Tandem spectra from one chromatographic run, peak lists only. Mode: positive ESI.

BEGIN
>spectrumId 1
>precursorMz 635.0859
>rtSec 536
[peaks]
(87.0510,31)
(99.0848,36)
(115.0803,34)
(117.0952,100)
(133.0894,51)
(157.1267,20)
(175.1369,54)
(177.1181,29)
(233.1797,24)
(389.2490,26)
(447.2944,33)
(476.2775,22)
(505.3348,22)
(633.4205,37)
END

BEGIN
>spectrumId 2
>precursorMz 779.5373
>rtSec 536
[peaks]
(87.0482,53)
(99.0855,42)
(108.0903,68)
(115.0792,51)
(117.0949,93)
(137.1106,34)
(157.1253,50)
(175.1362,100)
(186.1274,39)
(233.1788,52)
(291.2193,32)
(389.2545,34)
(447.2924,31)
(505.3358,38)
END

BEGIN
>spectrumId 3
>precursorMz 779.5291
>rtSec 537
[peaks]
(87.0493,41)
(99.0851,53)
(108.0903,50)
(115.0787,33)
(117.0951,100)
(137.1105,31)
(157.1062,29)
(157.1263,36)
(175.1363,93)
(186.1275,23)
(233.1774,53)
(389.2515,26)
(447.2971,31)
(607.3618,20)
END

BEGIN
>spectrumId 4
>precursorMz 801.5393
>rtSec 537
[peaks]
(99.0851,32)
(115.0792,42)
(117.0955,98)
(157.1261,58)
(175.1371,100)
(233.1775,43)
(331.2109,39)
(389.2533,51)
(447.2919,52)
(505.3357,35)
(563.3749,32)
(744.8514,37)
(745.1763,31)
(767.4785,35)
END

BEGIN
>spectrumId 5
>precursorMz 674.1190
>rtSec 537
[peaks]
(108.0891,17)
(115.0799,14)
(117.0957,31)
(133.0898,19)
(157.1258,16)
(175.1363,29)
(233.1802,13)
(505.3336,15)
(670.4531,73)
(670.6921,19)
(670.9572,100)
(671.4636,49)
(671.7446,16)
(671.9626,18)
END

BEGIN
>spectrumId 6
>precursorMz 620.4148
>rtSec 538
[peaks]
(99.0851,21)
(115.0788,28)
(117.0952,51)
(133.0900,40)
(157.1227,19)
(175.1359,36)
(177.1125,19)
(233.1762,19)
(389.2583,20)
(447.2942,21)
(477.9847,46)
(505.3346,23)
(540.0053,100)
(558.0143,23)
END

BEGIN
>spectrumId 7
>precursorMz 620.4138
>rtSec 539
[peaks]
(87.0496,39)
(99.0857,63)
(117.0950,59)
(157.1263,24)
(175.1362,62)
(313.2019,23)
(331.2138,23)
(363.1673,27)
(389.2543,41)
(447.2924,44)
(477.9940,33)
(505.3357,26)
(540.0073,100)
(558.0143,24)
END

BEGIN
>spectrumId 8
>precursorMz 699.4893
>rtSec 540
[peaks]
(99.0844,1)
(115.0798,1)
(117.0956,4)
(157.1079,1)
(175.1377,2)
(186.1268,1)
(233.1775,1)
(389.2523,3)
(447.2955,3)
(505.3378,2)
(563.3792,2)
(621.4171,1)
(679.4604,1)
(699.4793,100)
END

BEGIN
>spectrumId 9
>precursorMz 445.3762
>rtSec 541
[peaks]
(109.1057,6)
(149.1002,7)
(163.1149,7)
(164.0865,10)
(165.0947,100)
(166.0985,12)
(177.0986,14)
(191.1100,7)
(203.1121,7)
(205.1251,25)
(231.1424,12)
(427.3606,7)
(428.3707,24)
(429.3692,8)
END

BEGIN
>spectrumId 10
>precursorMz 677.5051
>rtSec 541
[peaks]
(87.0497,13)
(99.0841,11)
(103.0432,7)
(108.0913,13)
(115.0798,13)
(117.0963,18)
(133.0902,10)
(157.1254,10)
(175.1364,20)
(674.1093,56)
(674.4447,100)
(674.7758,48)
(675.1125,32)
(675.4463,12)
END

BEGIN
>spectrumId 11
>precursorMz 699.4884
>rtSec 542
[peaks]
(99.0837,1)
(115.0804,2)
(117.0957,4)
(133.0886,2)
(157.1251,1)
(175.1369,2)
(186.1280,1)
(331.2144,1)
(389.2515,3)
(447.2966,3)
(505.3349,2)
(563.3723,2)
(679.4597,1)
(699.4799,100)
END

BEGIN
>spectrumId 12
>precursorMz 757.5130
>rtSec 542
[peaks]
(115.0795,2)
(117.0950,5)
(157.1093,1)
(157.1255,2)
(175.1370,2)
(186.1268,2)
(233.1795,2)
(389.2523,2)
(447.2587,2)
(447.2884,2)
(505.3396,1)
(563.3770,1)
(737.4758,1)
(757.5029,100)
END

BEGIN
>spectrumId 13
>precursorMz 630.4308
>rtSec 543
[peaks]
(117.0953,14)
(167.0602,10)
(223.0676,55)
(224.0683,12)
(225.0474,27)
(281.0533,11)
(285.0123,41)
(299.0653,49)
(300.0643,12)
(355.0726,100)
(356.0722,34)
(357.0705,17)
(359.0320,20)
(371.1040,27)
END

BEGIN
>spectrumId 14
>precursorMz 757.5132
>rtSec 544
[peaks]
(99.0857,2)
(115.0796,2)
(117.0953,6)
(157.1277,3)
(175.1380,4)
(233.1780,3)
(389.2523,3)
(447.2948,3)
(448.2943,2)
(477.3031,2)
(505.3341,2)
(563.3704,2)
(709.4717,2)
(757.5036,100)
END

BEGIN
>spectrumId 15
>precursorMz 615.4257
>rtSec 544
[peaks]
(117.0946,56)
(133.0896,35)
(157.1275,25)
(175.1380,37)
(223.0665,59)
(285.0117,40)
(286.0138,28)
(287.0108,28)
(355.0739,81)
(356.0735,100)
(357.0706,89)
(359.0332,27)
(389.2517,30)
(447.2911,32)
END

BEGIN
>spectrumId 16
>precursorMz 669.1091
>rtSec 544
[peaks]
(87.0487,5)
(89.0636,3)
(117.0953,10)
(132.1055,4)
(133.0898,7)
(157.1264,4)
(175.1385,6)
(177.1128,3)
(233.1789,4)
(389.2566,5)
(403.2455,4)
(615.3997,3)
(615.7415,3)
(669.0993,100)
END

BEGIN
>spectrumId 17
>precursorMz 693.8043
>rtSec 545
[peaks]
(87.0494,46)
(89.0641,60)
(99.0852,67)
(115.0814,61)
(117.0954,100)
(133.0896,88)
(157.1260,47)
(175.1350,65)
(177.1166,76)
(447.2965,49)
(505.3293,66)
(634.4231,48)
(639.4006,43)
(691.4428,61)
END

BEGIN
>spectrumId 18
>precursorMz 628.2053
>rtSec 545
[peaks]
(223.0662,47)
(225.0470,21)
(285.0125,39)
(299.0648,53)
(300.0640,14)
(355.0721,100)
(356.0721,32)
(357.0682,20)
(359.0312,23)
(371.1017,18)
(624.7378,32)
(625.0733,42)
(625.4049,40)
(625.7382,15)
END

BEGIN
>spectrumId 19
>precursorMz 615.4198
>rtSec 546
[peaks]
(87.0488,33)
(115.0796,43)
(117.0950,100)
(133.0900,54)
(157.1275,37)
(313.2032,36)
(349.1865,36)
(355.0715,81)
(356.0753,57)
(357.0722,72)
(389.2491,61)
(447.2918,58)
(505.3339,47)
(563.3762,55)
END

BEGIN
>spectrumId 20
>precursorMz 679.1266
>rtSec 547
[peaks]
(87.0491,50)
(89.0649,47)
(99.0857,89)
(115.0805,72)
(117.0948,82)
(133.0905,77)
(157.1259,57)
(175.1381,82)
(447.2900,39)
(675.9321,52)
(676.0999,64)
(676.4298,100)
(676.7613,41)
(677.4387,44)
END

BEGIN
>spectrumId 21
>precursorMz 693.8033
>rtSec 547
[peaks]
(99.0857,41)
(117.0953,100)
(133.0911,65)
(157.1262,64)
(175.1363,77)
(177.1161,53)
(233.1782,45)
(389.2550,37)
(447.2857,33)
(505.3388,36)
(563.3810,43)
(691.1056,59)
(691.4581,41)
(691.7477,36)
END

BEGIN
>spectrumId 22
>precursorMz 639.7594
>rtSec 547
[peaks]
(87.0493,33)
(89.0645,23)
(115.0798,53)
(117.0957,100)
(133.0879,35)
(157.1257,45)
(175.1368,70)
(233.1789,30)
(389.2539,36)
(446.2878,23)
(447.2900,46)
(505.3313,35)
(563.3848,26)
(620.4082,24)
END

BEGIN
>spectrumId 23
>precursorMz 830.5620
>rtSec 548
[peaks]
(99.0847,39)
(117.0959,73)
(157.1079,32)
(175.1368,53)
(186.1271,28)
(233.1758,33)
(389.2517,30)
(419.2267,28)
(447.2916,29)
(505.3365,28)
(593.3542,30)
(771.5018,81)
(771.8386,100)
(772.1752,65)
END

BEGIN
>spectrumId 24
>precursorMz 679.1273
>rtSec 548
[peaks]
(87.0493,38)
(89.0641,37)
(99.0858,46)
(115.0804,43)
(117.0947,100)
(133.0915,56)
(157.1281,43)
(175.1378,66)
(177.1171,53)
(447.2837,33)
(676.0930,53)
(676.4297,79)
(676.7649,52)
(677.4138,33)
END

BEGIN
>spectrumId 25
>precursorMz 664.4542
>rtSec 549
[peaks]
(87.0503,47)
(99.0841,59)
(117.0958,100)
(133.0897,100)
(157.1274,60)
(175.1365,99)
(177.1169,40)
(389.2497,66)
(447.2954,61)
(463.2872,41)
(505.3317,45)
(661.4179,75)
(661.7488,55)
(662.0858,46)
END

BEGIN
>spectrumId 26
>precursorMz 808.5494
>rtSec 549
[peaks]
(99.0852,2)
(115.0810,1)
(117.0960,4)
(157.1279,2)
(175.1371,4)
(233.1765,2)
(389.2525,1)
(447.2945,1)
(563.3735,1)
(665.4113,2)
(756.8321,4)
(757.1667,4)
(757.4957,3)
(808.5377,100)
END

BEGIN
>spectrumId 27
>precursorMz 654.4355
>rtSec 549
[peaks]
(87.0491,36)
(89.0649,30)
(99.0849,50)
(108.0895,32)
(115.0790,41)
(117.0956,100)
(133.0911,51)
(157.1261,45)
(175.1379,67)
(233.1771,34)
(389.2571,42)
(447.2931,55)
(505.3366,52)
(563.3814,43)
END

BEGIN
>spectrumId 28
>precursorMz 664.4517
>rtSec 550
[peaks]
(87.0494,41)
(89.0649,50)
(99.0862,69)
(115.0802,42)
(117.0949,79)
(133.0899,100)
(157.1261,40)
(166.0936,36)
(175.1363,65)
(177.1165,33)
(331.2102,45)
(447.2957,45)
(661.4177,48)
(662.4315,35)
END

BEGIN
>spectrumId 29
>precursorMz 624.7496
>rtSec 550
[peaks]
(115.0801,4)
(117.0947,8)
(133.0904,4)
(175.1378,4)
(355.0685,5)
(389.2521,4)
(393.9735,4)
(475.9928,4)
(477.9924,4)
(540.0082,11)
(558.0229,5)
(621.4171,5)
(622.0295,100)
(623.0363,18)
END

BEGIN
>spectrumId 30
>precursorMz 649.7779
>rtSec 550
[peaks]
(87.0500,64)
(89.0646,41)
(99.0856,57)
(117.0952,100)
(133.0891,61)
(175.1358,57)
(233.1785,44)
(389.2503,51)
(447.2901,43)
(505.3334,39)
(563.3745,42)
(646.7424,79)
(647.0759,50)
(647.4128,48)
END

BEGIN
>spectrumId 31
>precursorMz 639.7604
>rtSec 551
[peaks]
(87.0483,34)
(89.0641,55)
(115.0803,39)
(117.0949,100)
(133.0892,37)
(175.1364,76)
(389.2535,45)
(396.2260,27)
(447.2956,41)
(477.3011,28)
(505.3358,40)
(620.4072,30)
(637.4333,30)
(637.9365,30)
END

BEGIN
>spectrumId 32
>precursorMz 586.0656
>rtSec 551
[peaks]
(87.0482,21)
(99.0848,16)
(117.0959,33)
(157.1061,13)
(175.1373,19)
(288.1501,22)
(299.1447,28)
(301.1569,100)
(313.1996,14)
(389.2479,17)
(435.2576,11)
(447.2931,28)
(505.3338,13)
(563.3730,13)
END

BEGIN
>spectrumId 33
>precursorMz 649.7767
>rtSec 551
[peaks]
(87.0491,43)
(99.0865,45)
(115.0791,51)
(117.0958,100)
(133.0897,49)
(157.1255,44)
(175.1368,58)
(233.1784,44)
(389.2532,43)
(447.2896,47)
(505.3354,40)
(646.7396,49)
(647.0759,52)
(647.4120,38)
END

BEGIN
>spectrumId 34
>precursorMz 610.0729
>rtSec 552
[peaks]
(87.0494,71)
(99.0844,61)
(103.0445,65)
(108.0906,44)
(115.0792,37)
(117.0941,100)
(157.1271,33)
(175.1357,64)
(331.2148,30)
(355.0744,27)
(389.2493,35)
(447.2933,55)
(505.3352,45)
(563.3752,35)
END

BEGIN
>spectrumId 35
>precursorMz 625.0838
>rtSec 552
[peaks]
(87.0501,7)
(115.0806,6)
(117.0954,13)
(133.0899,5)
(157.1258,5)
(175.1368,7)
(177.1160,5)
(389.2493,6)
(447.2946,5)
(477.9942,8)
(505.3319,5)
(540.0076,12)
(622.0297,100)
(623.0328,18)
END

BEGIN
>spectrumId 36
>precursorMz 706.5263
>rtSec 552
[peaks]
(87.0481,18)
(108.0904,22)
(115.0795,16)
(117.0950,34)
(157.1278,15)
(175.1367,23)
(233.1790,15)
(649.4321,19)
(649.7660,17)
(702.7872,32)
(703.1219,99)
(703.4567,100)
(703.7931,38)
(704.1230,21)
END

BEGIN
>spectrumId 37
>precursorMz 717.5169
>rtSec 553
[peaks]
(99.0853,32)
(115.0801,33)
(117.0952,100)
(157.1260,35)
(175.1369,61)
(233.1781,37)
(313.2039,34)
(331.2113,34)
(389.2535,94)
(447.2957,95)
(505.3370,84)
(563.3782,65)
(621.4191,53)
(679.4626,49)
END

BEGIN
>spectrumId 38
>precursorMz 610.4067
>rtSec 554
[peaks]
(87.0484,3)
(99.0848,3)
(115.0797,4)
(117.0954,10)
(157.1259,2)
(175.1390,5)
(313.2038,3)
(355.0706,2)
(363.2004,2)
(389.2512,3)
(391.1963,2)
(447.2914,3)
(563.3754,2)
(610.3976,100)
END

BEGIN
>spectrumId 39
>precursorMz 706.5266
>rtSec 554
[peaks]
(87.0497,28)
(108.0902,18)
(115.0800,20)
(117.0954,49)
(133.0907,22)
(175.1360,31)
(233.1790,25)
(649.4325,33)
(649.7627,28)
(702.7866,33)
(703.1237,92)
(703.4595,100)
(703.7919,43)
(704.1249,17)
END

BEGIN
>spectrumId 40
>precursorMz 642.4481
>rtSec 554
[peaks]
(87.0498,18)
(115.0794,19)
(117.0950,48)
(157.1277,19)
(175.1374,29)
(389.2560,21)
(393.2085,25)
(447.2953,31)
(505.3339,19)
(563.3799,19)
(639.4167,100)
(639.7480,95)
(640.0865,57)
(640.4163,29)
END

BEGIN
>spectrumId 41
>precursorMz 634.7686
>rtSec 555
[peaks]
(99.0850,39)
(115.0786,39)
(117.0955,100)
(133.0893,56)
(157.1271,45)
(175.1364,64)
(389.2510,40)
(447.2862,58)
(505.3319,44)
(567.3361,38)
(631.9099,58)
(632.1590,68)
(632.4114,58)
(632.6639,40)
END

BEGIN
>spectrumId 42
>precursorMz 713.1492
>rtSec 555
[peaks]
(115.0793,4)
(117.0950,7)
(133.0901,4)
(157.1286,3)
(175.1363,4)
(233.1786,3)
(389.2523,4)
(447.2926,5)
(505.3302,4)
(563.3736,3)
(621.4176,3)
(658.7670,3)
(679.4577,3)
(713.1386,100)
END

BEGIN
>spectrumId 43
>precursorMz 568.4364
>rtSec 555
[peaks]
(119.0901,66)
(133.1056,55)
(145.1051,100)
(157.1050,71)
(159.1211,61)
(171.1200,54)
(175.1514,53)
(183.1203,57)
(185.1358,51)
(197.1353,57)
(476.3675,75)
(566.0358,62)
(566.3719,68)
(568.4287,49)
END

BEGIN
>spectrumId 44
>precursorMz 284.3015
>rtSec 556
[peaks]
(70.0706,4)
(83.0916,4)
(84.0865,10)
(97.1047,2)
(98.1018,4)
(112.1201,2)
(115.9700,3)
(266.2878,14)
(284.2984,100)
END

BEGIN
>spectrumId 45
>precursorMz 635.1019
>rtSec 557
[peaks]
(99.0848,34)
(115.0780,41)
(117.0945,92)
(157.1271,52)
(175.1370,100)
(233.1797,48)
(313.2035,49)
(389.2522,72)
(447.2884,84)
(505.3286,59)
(563.3746,51)
(632.1596,42)
(632.4069,40)
(633.1556,34)
END

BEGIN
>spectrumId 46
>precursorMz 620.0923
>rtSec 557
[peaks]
(87.0491,45)
(99.0852,53)
(115.0803,43)
(117.0950,87)
(133.0906,42)
(157.1261,41)
(175.1373,77)
(331.2078,46)
(389.2531,68)
(447.2957,63)
(505.3400,54)
(540.0098,100)
(563.3722,51)
(581.3492,59)
END

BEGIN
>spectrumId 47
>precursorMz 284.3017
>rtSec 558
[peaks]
(69.0763,2)
(70.0694,5)
(83.0908,5)
(84.0861,10)
(97.1044,3)
(98.1016,3)
(266.2882,10)
(267.2909,3)
(284.2980,100)
END

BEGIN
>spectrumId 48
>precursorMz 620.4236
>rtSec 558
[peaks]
(99.0834,33)
(115.0785,30)
(117.0950,73)
(133.0906,34)
(157.1261,32)
(175.1365,65)
(233.1774,37)
(389.2520,67)
(407.2235,27)
(447.2966,72)
(477.9903,38)
(505.3323,40)
(540.0052,100)
(563.3723,34)
END

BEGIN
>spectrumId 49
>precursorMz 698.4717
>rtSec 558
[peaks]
(89.0645,2)
(115.0801,2)
(117.0948,4)
(133.0891,3)
(157.1275,2)
(175.1356,3)
(233.1767,2)
(644.0887,2)
(695.7660,2)
(695.9682,4)
(696.2159,7)
(696.4650,7)
(696.7179,4)
(698.4616,100)
END

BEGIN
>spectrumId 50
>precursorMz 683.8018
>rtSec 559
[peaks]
(87.0481,41)
(89.0649,39)
(99.0850,52)
(115.0793,83)
(117.0950,100)
(133.0899,91)
(157.1269,41)
(175.1357,79)
(177.1152,47)
(233.1778,48)
(389.2513,76)
(505.3256,44)
(681.0960,58)
(681.4384,67)
END

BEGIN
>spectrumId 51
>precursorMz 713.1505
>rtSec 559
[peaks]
(87.0496,50)
(115.0791,57)
(117.0957,100)
(133.0903,53)
(157.1271,45)
(175.1359,97)
(177.1187,55)
(233.1771,46)
(389.2525,67)
(447.2930,63)
(505.3358,96)
(563.3777,58)
(658.7609,64)
(659.0925,66)
END

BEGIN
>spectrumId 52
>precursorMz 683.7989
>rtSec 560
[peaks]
(87.0484,38)
(99.0851,37)
(115.0792,31)
(117.0952,100)
(133.0899,38)
(157.1256,35)
(175.1374,66)
(177.1148,35)
(447.2934,33)
(629.1028,40)
(629.4141,40)
(680.7678,44)
(681.0989,52)
(681.4318,49)
END

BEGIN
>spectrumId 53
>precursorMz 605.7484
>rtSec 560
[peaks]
(87.0489,36)
(108.0899,38)
(115.0801,40)
(117.0949,59)
(133.0882,40)
(157.1078,40)
(175.1366,93)
(389.2544,76)
(421.2462,38)
(432.2723,37)
(447.2962,100)
(505.3355,62)
(563.3755,42)
(603.4064,81)
END

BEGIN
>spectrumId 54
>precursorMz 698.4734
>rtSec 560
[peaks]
(87.0494,44)
(117.0950,69)
(133.0897,55)
(175.1374,56)
(177.1167,37)
(233.1801,31)
(447.2941,48)
(505.3381,37)
(644.0930,43)
(644.4185,42)
(695.9685,61)
(696.2216,100)
(696.4669,56)
(696.7249,33)
END

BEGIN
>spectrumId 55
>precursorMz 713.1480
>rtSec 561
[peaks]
(99.0845,3)
(117.0952,6)
(157.1266,3)
(175.1363,6)
(177.1176,3)
(389.2506,3)
(447.2942,5)
(505.3345,3)
(621.4171,4)
(654.1028,3)
(654.4374,3)
(658.7603,4)
(659.0988,4)
(713.1384,100)
END

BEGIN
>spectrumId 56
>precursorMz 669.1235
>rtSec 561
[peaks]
(87.0501,73)
(89.0645,48)
(99.0852,46)
(115.0787,54)
(117.0961,100)
(133.0893,90)
(157.1268,36)
(175.1373,87)
(233.1767,36)
(389.2451,39)
(447.2944,37)
(505.3105,41)
(505.3307,40)
(666.4217,81)
END

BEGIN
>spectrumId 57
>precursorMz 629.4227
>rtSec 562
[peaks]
(87.0486,31)
(115.0804,42)
(117.0949,100)
(133.0892,32)
(157.1270,33)
(175.1368,80)
(313.2010,35)
(389.2517,68)
(447.2944,62)
(505.3323,55)
(563.3745,44)
(610.0812,35)
(610.4113,35)
(621.4128,47)
END

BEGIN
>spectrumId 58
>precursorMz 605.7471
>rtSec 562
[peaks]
(89.0637,30)
(103.0445,32)
(115.0797,43)
(117.0953,100)
(157.1261,35)
(175.1371,55)
(313.2018,35)
(331.2126,41)
(387.2383,29)
(389.2502,54)
(447.2938,43)
(504.3107,28)
(505.3341,35)
(603.3969,28)
END

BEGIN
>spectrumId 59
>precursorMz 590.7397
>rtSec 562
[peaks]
(87.0503,63)
(89.0660,34)
(115.0792,56)
(117.0969,78)
(133.0895,34)
(175.1365,69)
(313.2023,32)
(389.2601,71)
(447.3030,71)
(505.3371,63)
(563.3768,32)
(587.8795,72)
(588.1301,100)
(588.3790,63)
END

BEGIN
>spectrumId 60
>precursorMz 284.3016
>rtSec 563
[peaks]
(69.0759,3)
(70.0709,5)
(83.0905,6)
(84.0854,14)
(95.0904,2)
(97.0932,2)
(97.1067,3)
(98.1015,3)
(112.1168,2)
(126.1303,1)
(154.1631,1)
(266.2886,14)
(267.2924,2)
(284.2984,100)
END

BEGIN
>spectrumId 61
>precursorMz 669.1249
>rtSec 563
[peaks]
(87.0496,49)
(99.0859,49)
(103.0425,36)
(115.0793,43)
(117.0957,100)
(133.0906,57)
(157.1267,41)
(175.1364,60)
(233.1790,36)
(389.2523,51)
(447.2922,58)
(505.3366,43)
(621.4181,50)
(667.4196,33)
END

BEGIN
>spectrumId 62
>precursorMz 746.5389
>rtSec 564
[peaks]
(117.0958,34)
(157.1097,11)
(157.1246,12)
(175.1374,22)
(233.1773,14)
(389.2539,29)
(447.2955,36)
(505.3370,31)
(563.3783,30)
(621.4194,24)
(679.4612,19)
(680.4636,12)
(737.5041,21)
(744.8462,100)
END

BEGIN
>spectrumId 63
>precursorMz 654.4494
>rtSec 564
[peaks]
(115.0782,38)
(117.0949,100)
(133.0915,69)
(157.1263,71)
(175.1367,67)
(233.1800,45)
(389.2538,51)
(393.2105,40)
(447.2946,51)
(505.3233,43)
(509.2946,45)
(625.3760,39)
(651.4174,49)
(651.7557,43)
END

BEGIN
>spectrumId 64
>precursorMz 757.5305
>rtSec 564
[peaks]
(115.0786,2)
(117.0954,3)
(157.1262,1)
(175.1369,2)
(186.1279,1)
(233.1781,1)
(389.2555,2)
(447.2957,3)
(505.3390,2)
(563.3781,2)
(621.4194,1)
(679.4659,1)
(737.5028,1)
(757.5219,100)
END

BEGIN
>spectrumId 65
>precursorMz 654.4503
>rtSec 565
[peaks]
(87.0497,54)
(108.0899,35)
(115.0787,41)
(117.0953,100)
(133.0898,62)
(157.1263,58)
(175.1371,65)
(233.1782,40)
(389.2525,48)
(393.2112,35)
(447.2894,72)
(505.3281,36)
(509.2968,36)
(563.3775,47)
END

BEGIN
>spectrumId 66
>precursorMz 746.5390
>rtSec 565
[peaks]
(115.0789,12)
(117.0960,32)
(157.1260,11)
(175.1367,24)
(233.1780,13)
(331.2130,11)
(389.2553,27)
(447.2959,34)
(505.3351,24)
(563.3785,20)
(621.4225,22)
(679.4627,18)
(737.5023,15)
(744.8470,100)
END

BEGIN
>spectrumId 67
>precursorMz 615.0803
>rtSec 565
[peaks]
(87.0488,34)
(99.0865,38)
(117.0962,100)
(133.0901,27)
(157.1269,41)
(175.1376,56)
(177.1170,20)
(233.1795,21)
(313.2054,22)
(331.2146,27)
(389.2511,48)
(405.2458,23)
(447.2979,37)
(505.3426,29)
END

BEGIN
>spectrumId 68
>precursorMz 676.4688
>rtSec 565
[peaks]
(87.0488,37)
(117.0954,77)
(175.1370,44)
(233.1780,35)
(447.2924,49)
(505.3375,44)
(654.1017,59)
(654.4374,57)
(654.7688,50)
(673.0956,51)
(673.4315,86)
(673.7696,100)
(674.1056,69)
(674.4427,43)
END

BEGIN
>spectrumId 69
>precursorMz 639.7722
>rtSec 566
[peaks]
(87.0497,53)
(99.0847,35)
(108.0900,36)
(115.0806,39)
(117.0950,100)
(157.1263,37)
(175.1358,58)
(389.2563,45)
(447.2986,49)
(563.3784,38)
(621.4205,33)
(637.4269,72)
(637.6785,93)
(637.9375,57)
END

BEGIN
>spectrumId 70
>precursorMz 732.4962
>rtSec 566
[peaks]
(87.0498,51)
(99.0851,46)
(108.0903,43)
(115.0801,50)
(117.0953,100)
(137.1108,33)
(157.1269,38)
(175.1371,59)
(233.1775,46)
(554.5149,36)
(678.1100,35)
(678.4456,34)
(728.9988,34)
(729.4913,33)
END

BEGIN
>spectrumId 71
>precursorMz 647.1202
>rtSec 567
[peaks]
(117.0952,53)
(133.0898,23)
(175.1377,31)
(233.1773,24)
(349.1879,25)
(389.2512,53)
(447.2911,46)
(476.3015,22)
(505.3305,38)
(563.3732,25)
(644.0864,100)
(644.4220,93)
(644.7543,78)
(645.0858,23)
END

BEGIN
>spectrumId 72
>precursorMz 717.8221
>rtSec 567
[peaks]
(89.0639,35)
(99.0850,64)
(115.0794,55)
(117.0954,100)
(133.0907,84)
(157.1262,41)
(175.1367,65)
(177.1151,53)
(447.2862,41)
(663.4379,50)
(663.7657,59)
(664.1014,35)
(714.7880,46)
(715.1251,76)
END

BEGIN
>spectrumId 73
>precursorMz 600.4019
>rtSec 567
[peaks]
(87.0489,3)
(99.0834,2)
(117.0957,5)
(133.0892,2)
(157.1206,2)
(175.1378,2)
(233.1802,2)
(313.1982,2)
(331.2171,2)
(389.2506,3)
(447.2938,5)
(505.3373,4)
(581.0633,2)
(600.3938,100)
END

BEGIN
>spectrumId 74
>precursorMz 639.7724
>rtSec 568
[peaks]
(87.0493,41)
(117.0954,60)
(133.0908,32)
(157.1260,26)
(175.1365,31)
(389.2549,32)
(447.2928,42)
(505.3353,43)
(563.3771,29)
(621.4213,28)
(637.4310,57)
(637.6820,100)
(637.9329,54)
(638.1884,36)
END

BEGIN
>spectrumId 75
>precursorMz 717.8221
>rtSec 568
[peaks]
(89.0634,28)
(99.0848,37)
(115.0791,34)
(117.0950,100)
(133.0908,57)
(157.1271,42)
(175.1383,45)
(177.1152,28)
(233.1780,35)
(663.4336,57)
(663.7707,69)
(664.1019,39)
(715.1163,43)
(715.4565,29)
END

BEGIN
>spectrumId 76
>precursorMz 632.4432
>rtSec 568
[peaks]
(99.0841,20)
(117.0948,51)
(133.0892,27)
(175.1363,31)
(233.1779,22)
(389.2537,42)
(425.2643,21)
(447.2932,42)
(505.3434,24)
(621.4159,23)
(629.4128,89)
(629.7437,100)
(630.0785,58)
(630.4116,30)
END

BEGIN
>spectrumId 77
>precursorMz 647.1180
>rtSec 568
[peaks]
(115.0797,37)
(117.0955,56)
(133.0901,36)
(175.1372,44)
(389.2464,50)
(447.2928,71)
(505.3333,49)
(563.3752,51)
(621.4156,38)
(624.7503,35)
(643.7486,43)
(644.0859,100)
(644.4193,91)
(644.7567,67)
END

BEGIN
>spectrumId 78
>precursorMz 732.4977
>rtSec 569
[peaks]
(87.0493,42)
(99.0851,40)
(108.0910,39)
(115.0798,51)
(117.0954,100)
(157.1262,53)
(175.1362,73)
(233.1799,50)
(447.2979,46)
(563.3763,38)
(621.4179,37)
(679.4564,43)
(728.9952,43)
(729.2402,43)
END

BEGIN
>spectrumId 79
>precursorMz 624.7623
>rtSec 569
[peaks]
(87.0491,8)
(115.0799,6)
(117.0963,16)
(157.1266,6)
(175.1373,9)
(389.2542,10)
(447.2946,10)
(505.3343,8)
(537.3278,6)
(540.0107,13)
(563.3779,5)
(621.4167,8)
(622.0301,100)
(623.0345,18)
END

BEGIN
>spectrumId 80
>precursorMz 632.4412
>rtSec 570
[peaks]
(99.0860,36)
(117.0958,85)
(175.1372,60)
(363.2032,34)
(380.2521,37)
(389.2539,75)
(447.2979,86)
(505.3364,50)
(563.3789,40)
(610.0745,38)
(621.4167,35)
(629.4115,100)
(629.7444,97)
(630.0760,77)
END

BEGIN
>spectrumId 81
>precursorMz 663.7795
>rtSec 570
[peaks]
(115.0788,46)
(117.0964,100)
(133.0904,41)
(175.1376,84)
(233.1790,43)
(371.2437,39)
(389.2495,69)
(447.2975,73)
(505.3363,40)
(563.3786,52)
(610.4126,42)
(639.7641,49)
(661.1820,43)
(661.4467,90)
END

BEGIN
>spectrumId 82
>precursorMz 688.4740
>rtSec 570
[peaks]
(89.0650,36)
(99.0860,35)
(117.0957,85)
(133.0885,48)
(157.1268,44)
(175.1370,56)
(177.1165,29)
(447.2966,26)
(684.9626,46)
(685.2094,50)
(685.4579,100)
(685.7158,38)
(685.7662,44)
(685.9633,38)
END

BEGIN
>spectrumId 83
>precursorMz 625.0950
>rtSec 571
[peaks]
(87.0493,7)
(117.0954,14)
(157.1269,5)
(175.1371,7)
(313.2031,6)
(389.2566,9)
(447.2975,11)
(477.9927,5)
(490.3170,6)
(505.3348,8)
(540.0068,10)
(563.3773,8)
(622.0305,100)
(623.0346,18)
END

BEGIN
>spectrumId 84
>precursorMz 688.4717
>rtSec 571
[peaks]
(87.0490,35)
(89.0660,26)
(99.0851,38)
(115.0797,25)
(117.0951,71)
(133.0895,41)
(157.1257,31)
(175.1362,67)
(177.1159,38)
(233.1778,38)
(684.9617,56)
(685.2139,90)
(685.4605,100)
(685.7146,41)
END

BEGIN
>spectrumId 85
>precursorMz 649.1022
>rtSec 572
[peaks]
(87.0481,2)
(99.0854,3)
(108.0910,2)
(117.0959,5)
(133.0902,2)
(157.1074,2)
(157.1273,2)
(175.1381,3)
(331.2094,2)
(389.2518,3)
(447.2932,3)
(505.3353,3)
(624.7585,2)
(649.0927,100)
END

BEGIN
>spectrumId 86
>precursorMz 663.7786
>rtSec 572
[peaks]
(89.0648,33)
(117.0959,87)
(133.0900,60)
(157.1264,33)
(175.1374,67)
(389.2563,40)
(447.2959,39)
(505.3363,45)
(610.0739,43)
(660.9246,74)
(661.1804,100)
(661.4361,95)
(661.6817,55)
(661.9449,42)
END

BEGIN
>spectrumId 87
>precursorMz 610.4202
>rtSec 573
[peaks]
(87.0493,61)
(99.0848,49)
(117.0949,96)
(157.1269,59)
(175.1371,46)
(233.1780,44)
(331.2114,40)
(389.2531,81)
(435.2542,32)
(439.2799,39)
(447.2914,100)
(505.3362,52)
(506.3388,37)
(563.3728,38)
END

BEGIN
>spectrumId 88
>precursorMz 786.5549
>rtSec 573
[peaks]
(117.0953,100)
(157.1253,66)
(175.1360,92)
(186.1268,44)
(233.1772,52)
(389.2495,77)
(447.2939,96)
(505.3349,71)
(563.3745,75)
(621.4162,63)
(679.4582,61)
(727.1430,47)
(732.1525,40)
(737.5006,50)
END

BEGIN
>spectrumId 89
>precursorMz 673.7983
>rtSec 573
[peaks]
(87.0484,47)
(99.0849,49)
(117.0957,62)
(133.0893,48)
(157.1248,46)
(175.1362,77)
(177.1156,36)
(233.1769,37)
(393.2101,33)
(447.2890,37)
(670.7518,33)
(671.4341,30)
(671.9319,76)
(672.1849,100)
END

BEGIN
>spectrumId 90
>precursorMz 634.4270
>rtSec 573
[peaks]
(87.0488,32)
(99.0844,38)
(108.0903,42)
(115.0786,34)
(117.0952,100)
(175.1361,77)
(233.1762,62)
(313.1993,46)
(389.2556,94)
(447.2958,77)
(505.3373,64)
(563.3710,63)
(621.4106,35)
(631.6529,33)
END

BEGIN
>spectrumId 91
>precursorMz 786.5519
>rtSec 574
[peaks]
(99.0848,1)
(115.0802,1)
(117.0958,2)
(157.1270,1)
(175.1367,2)
(186.1282,1)
(389.2527,2)
(447.2976,2)
(505.3358,2)
(563.3788,2)
(621.4172,1)
(679.4611,1)
(737.5024,1)
(786.5414,100)
END

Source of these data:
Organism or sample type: Mus musculus
MS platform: impact
Latitude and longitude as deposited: 32.84 N, 117.26 W
Time: day 64 post-infection
Infection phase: post
Treatment: uninfected control
Extract: 50% methanol
Health: healthy
Method: LC-MS C18 positive ESI, maXis Impact
Material: feces
